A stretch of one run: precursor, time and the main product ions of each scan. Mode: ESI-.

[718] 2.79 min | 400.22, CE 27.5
strong (>30%): 192.01 383.11 206.95
medium (5-30%): 190.00
weak (<5%): 146.11

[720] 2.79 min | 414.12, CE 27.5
strong (>30%): 355.08 338.04
medium (5-30%): 397.15 396.01 341.16
weak (<5%): 282.22 353.40 356.18

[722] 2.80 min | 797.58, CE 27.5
strong (>30%): 685.85 782.62 753.37 778.95 779.92 684.81 752.07 789.23 747.47 765.50 775.02 737.27 783.34 787.19 766.59 634.40
medium (5-30%): 744.84 748.55

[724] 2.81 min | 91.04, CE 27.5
strong (>30%): 90.96
medium (5-30%): 71.01 59.03
weak (<5%): 89.02

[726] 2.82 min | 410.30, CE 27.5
strong (>30%): 281.15 392.12 263.11
medium (5-30%): 127.93 393.23 282.24 219.25 366.18 264.22
weak (<5%): 348.16 367.11

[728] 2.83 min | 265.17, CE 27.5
strong (>30%): 192.97 223.03 237.00
medium (5-30%): 194.00 250.02 160.08 171.99 178.04 191.03 231.07 205.97 224.16 178.93 265.17 152.07 238.06 173.03 188.98

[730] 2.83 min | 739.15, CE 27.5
strong (>30%): 708.08 721.14 729.93
medium (5-30%): 708.83 721.99 699.56 717.14 698.86 710.32 646.18 637.16 666.52 711.37
weak (<5%): 665.66 563.36 614.82 674.78

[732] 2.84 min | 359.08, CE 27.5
strong (>30%): 207.11 342.11
medium (5-30%): 189.94 151.01

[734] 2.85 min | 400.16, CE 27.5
strong (>30%): 383.02 192.11 207.03
medium (5-30%): 190.01
weak (<5%): 193.95 381.25 384.00 195.09 217.13 290.17 355.58 340.24

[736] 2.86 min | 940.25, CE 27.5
strong (>30%): 908.64 921.71 909.70
medium (5-30%): 930.41 917.59 922.63 931.22 747.87 918.62 920.79 899.70
weak (<5%): 923.73 757.61 680.39 725.95 895.40 749.00 829.34

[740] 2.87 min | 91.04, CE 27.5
strong (>30%): 90.92
medium (5-30%): 70.96 59.08
weak (<5%): 88.90

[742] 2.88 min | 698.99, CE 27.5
strong (>30%): 340.96 383.14 681.15
medium (5-30%): 443.00 679.93 281.20 442.37 255.09 220.99 322.89 636.37 688.05
weak (<5%): 262.94 600.11 682.25 280.60 561.22 655.08

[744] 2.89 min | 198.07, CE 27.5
strong (>30%): 181.01

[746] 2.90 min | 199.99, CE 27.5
strong (>30%): 182.95 182.07
weak (<5%): 181.28 72.02

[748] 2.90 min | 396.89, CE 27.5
strong (>30%): 198.05

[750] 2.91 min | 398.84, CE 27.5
strong (>30%): 197.97 199.00
medium (5-30%): 200.06

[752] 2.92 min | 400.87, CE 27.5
strong (>30%): 200.00 199.04 198.08 201.09
medium (5-30%): 192.07 383.13 207.09 382.46
weak (<5%): 384.20 189.99 272.21 193.07

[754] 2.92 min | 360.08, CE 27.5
strong (>30%): 269.98 312.00
medium (5-30%): 198.01 300.08
weak (<5%): 342.06 240.07

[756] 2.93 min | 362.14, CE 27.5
strong (>30%): 271.96 314.05 271.09
medium (5-30%): 313.05 199.98 270.08 199.02 198.03 302.02
weak (<5%): 343.04 312.15 344.12 242.11

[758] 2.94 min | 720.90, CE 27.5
strong (>30%): 360.01
medium (5-30%): 270.06 312.07
weak (<5%): 294.13

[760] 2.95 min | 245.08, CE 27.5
strong (>30%): 201.14

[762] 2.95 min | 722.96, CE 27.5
strong (>30%): 360.04 361.00
medium (5-30%): 269.93 312.06 271.08
weak (<5%): 294.03 313.11

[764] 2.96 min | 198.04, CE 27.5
strong (>30%): 180.94
weak (<5%): 182.04

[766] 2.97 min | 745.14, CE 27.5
strong (>30%): 655.08 654.27 583.18 582.24
medium (5-30%): 565.17 653.33 564.08 384.15 493.06 486.16 360.08 581.06
weak (<5%): 270.04 546.08 362.14 456.05 272.17 292.12

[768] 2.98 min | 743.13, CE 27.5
strong (>30%): 653.01 581.08
medium (5-30%): 563.11 654.18 360.05 491.17 582.14 270.01
weak (<5%): 292.01 312.11 419.11

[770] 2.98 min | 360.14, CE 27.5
strong (>30%): 269.98 312.14
medium (5-30%): 198.04 324.10 341.96 300.05
weak (<5%): 281.94

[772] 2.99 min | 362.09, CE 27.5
strong (>30%): 271.99 271.14 314.08
medium (5-30%): 200.11 313.08 270.20 344.03 325.97 199.00 197.96 302.08 342.98
weak (<5%): 325.01 312.23 301.02 242.07 284.14

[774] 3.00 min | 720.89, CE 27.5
strong (>30%): 360.11
medium (5-30%): 269.92 312.08

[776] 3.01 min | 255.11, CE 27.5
strong (>30%): 240.01
medium (5-30%): 212.06 241.15 255.07 211.27
weak (<5%): 213.11

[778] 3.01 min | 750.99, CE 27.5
strong (>30%): 375.08 255.01
weak (<5%): 631.05

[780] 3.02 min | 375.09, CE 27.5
strong (>30%): 255.10
weak (<5%): 241.01

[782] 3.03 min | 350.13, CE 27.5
strong (>30%): 306.05
weak (<5%): 332.02

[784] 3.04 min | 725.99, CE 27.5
strong (>30%): 350.07 306.19
medium (5-30%): 375.21 255.08 263.05
weak (<5%): 251.11 279.22 615.49 235.02 604.42 374.04 707.03

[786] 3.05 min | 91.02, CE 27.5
strong (>30%): 90.95
medium (5-30%): 70.89 58.99 88.94

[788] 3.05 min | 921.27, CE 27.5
strong (>30%): 889.94 809.56 890.84 903.50
medium (5-30%): 810.34 891.52 912.16 896.88 902.05 898.04 904.41 787.61 898.80
weak (<5%): 875.45 910.45 788.44 899.59 829.75

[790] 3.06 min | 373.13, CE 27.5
strong (>30%): 241.01 255.07
medium (5-30%): 257.01 283.08 285.03 355.11 243.06
weak (<5%): 356.15 354.33 328.14 258.05 344.13 327.16

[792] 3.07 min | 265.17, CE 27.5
strong (>30%): 193.96
medium (5-30%): 205.94 195.00 222.92
weak (<5%): 152.03 236.97

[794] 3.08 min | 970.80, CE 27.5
strong (>30%): 952.19 953.11 786.19
medium (5-30%): 737.13 960.94 777.12 787.08 746.14 738.11
weak (<5%): 349.23 778.10 961.64 954.21 917.55

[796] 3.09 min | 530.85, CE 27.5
strong (>30%): 265.20

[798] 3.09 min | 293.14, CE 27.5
strong (>30%): 249.16
medium (5-30%): 250.06

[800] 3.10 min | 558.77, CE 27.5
strong (>30%): 293.13
weak (<5%): 249.15 428.31

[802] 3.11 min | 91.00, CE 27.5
strong (>30%): 90.90
medium (5-30%): 70.94 59.07 88.88

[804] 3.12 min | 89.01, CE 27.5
strong (>30%): 88.95

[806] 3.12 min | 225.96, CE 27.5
strong (>30%): 180.97 181.97
weak (<5%): 124.93 183.05

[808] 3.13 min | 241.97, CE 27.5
strong (>30%): 224.93

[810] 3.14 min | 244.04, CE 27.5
strong (>30%): 227.02
medium (5-30%): 226.12

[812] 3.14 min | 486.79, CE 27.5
strong (>30%): 241.93 243.98
medium (5-30%): 243.07 224.97 226.94

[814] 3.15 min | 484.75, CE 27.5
strong (>30%): 242.10
weak (<5%): 224.93

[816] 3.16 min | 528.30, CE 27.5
strong (>30%): 366.14
medium (5-30%): 334.14 367.22 508.95 300.17 335.17
weak (<5%): 510.09 390.11 358.19 511.00 244.08 301.19

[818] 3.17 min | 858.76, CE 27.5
strong (>30%): 747.62
medium (5-30%): 748.37

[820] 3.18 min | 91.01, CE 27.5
strong (>30%): 90.95
medium (5-30%): 70.92
weak (<5%): 59.02 88.97

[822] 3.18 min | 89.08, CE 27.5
strong (>30%): 88.99
medium (5-30%): 87.86

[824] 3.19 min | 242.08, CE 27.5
strong (>30%): 224.95
medium (5-30%): 225.96
weak (<5%): 223.27 197.15

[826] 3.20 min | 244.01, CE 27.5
strong (>30%): 226.88
medium (5-30%): 226.09 225.10 227.99
weak (<5%): 198.83

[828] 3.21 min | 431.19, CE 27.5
strong (>30%): 351.07 319.26 349.16
medium (5-30%): 352.19 320.24 275.10 412.21 350.37 273.11 305.11 413.22 414.20 387.24 386.10 241.27
weak (<5%): 243.15 416.15 401.90

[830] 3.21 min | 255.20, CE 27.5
strong (>30%): 211.16 255.18 236.79 210.54 240.20 235.98 212.07
medium (5-30%): 237.74 192.02 223.17 212.95 177.15 159.23 130.10 224.40 197.25 108.91
weak (<5%): 199.23

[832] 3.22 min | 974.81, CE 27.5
strong (>30%): 952.72 944.20 943.36
medium (5-30%): 930.69 953.44 937.71 886.11 956.91 931.52 959.82 934.70 954.17 964.76 965.60 863.46 956.14
weak (<5%): 957.72 951.24

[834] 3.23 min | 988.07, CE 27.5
strong (>30%): 876.78 877.55
medium (5-30%): 765.86 766.67 966.62
weak (<5%): 965.69 855.53 928.30 943.76 958.53 929.07 956.21 868.79 970.39 827.19 868.17

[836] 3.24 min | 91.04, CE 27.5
strong (>30%): 90.91
medium (5-30%): 70.89
weak (<5%): 59.00 89.01

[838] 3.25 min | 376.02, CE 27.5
strong (>30%): 332.06
medium (5-30%): 333.06
weak (<5%): 255.13

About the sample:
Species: Rattus norvegicus
Instrument: Thermo Q Exactive Orbitrap
Preparation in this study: Brain hemisphere flash frozen in liquid nitrogen; reversed phase ACE Excel 2 C18-PFP column (100 x 2.1 mm, 2 um); Thermo Q Exactive Orbitrap, positive and negative modes.
This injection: material: brain tissue; method: negative mode, reversed phase C18-PFP; chromatography: Reversed phase; ACE Excel 2 C18-PFP (100 x 2.1mm, 2um)
Dataset: Cocaine administration and withdrawal
Repository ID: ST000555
